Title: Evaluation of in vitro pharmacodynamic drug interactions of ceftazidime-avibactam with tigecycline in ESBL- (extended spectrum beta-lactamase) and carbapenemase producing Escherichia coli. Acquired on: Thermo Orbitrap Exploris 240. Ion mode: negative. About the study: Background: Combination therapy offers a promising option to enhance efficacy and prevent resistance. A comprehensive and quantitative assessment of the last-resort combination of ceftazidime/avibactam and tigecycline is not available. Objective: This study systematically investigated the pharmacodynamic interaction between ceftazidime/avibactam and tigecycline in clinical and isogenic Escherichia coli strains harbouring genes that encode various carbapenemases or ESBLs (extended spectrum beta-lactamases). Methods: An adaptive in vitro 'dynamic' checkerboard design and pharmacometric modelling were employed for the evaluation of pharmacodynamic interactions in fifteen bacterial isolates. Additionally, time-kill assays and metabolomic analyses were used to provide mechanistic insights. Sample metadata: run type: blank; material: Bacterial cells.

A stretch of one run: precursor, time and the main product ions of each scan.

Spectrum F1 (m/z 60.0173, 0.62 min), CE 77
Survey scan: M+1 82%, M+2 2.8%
60.0173 100
59.9855 1

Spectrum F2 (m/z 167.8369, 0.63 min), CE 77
132.8680 100
167.8370 18
61.7274 7
56.9443 6
128.6748 6

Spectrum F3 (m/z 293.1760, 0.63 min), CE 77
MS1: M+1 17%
221.1549 100
236.1055 67
220.1470 49
192.1157 8
71.0139 7
293.1787 5

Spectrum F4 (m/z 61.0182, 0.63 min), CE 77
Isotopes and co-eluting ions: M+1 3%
61.0182 100
60.9932 1

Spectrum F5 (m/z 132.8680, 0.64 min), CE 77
132.8679 100
106.0414 14
65.0144 10
109.9671 6
44.9841 5

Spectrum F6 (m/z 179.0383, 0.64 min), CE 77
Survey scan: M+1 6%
41.0139 100
126.3730 90
109.3360 88
42.7610 88
49.6003 84
106.8132 83
132.4600 82
107.0654 82
125.6630 79
139.3650 76

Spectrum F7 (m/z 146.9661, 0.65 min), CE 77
61.9885 100
95.0171 4
143.0851 4
56.0794 4

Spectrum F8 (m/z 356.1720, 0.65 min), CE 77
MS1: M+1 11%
98.2744 100
309.6872 96
56.1152 90
186.4939 86
91.2727 86
73.7868 86
53.5804 81
88.7712 81
100.3727 78

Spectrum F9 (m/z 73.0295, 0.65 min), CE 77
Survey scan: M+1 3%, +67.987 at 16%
73.0296 100

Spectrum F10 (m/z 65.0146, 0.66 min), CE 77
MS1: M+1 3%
65.0146 100
45.4333 1

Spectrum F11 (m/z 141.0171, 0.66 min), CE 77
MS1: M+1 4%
59.0139 100

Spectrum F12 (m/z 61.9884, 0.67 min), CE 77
61.9885 100
45.9935 6
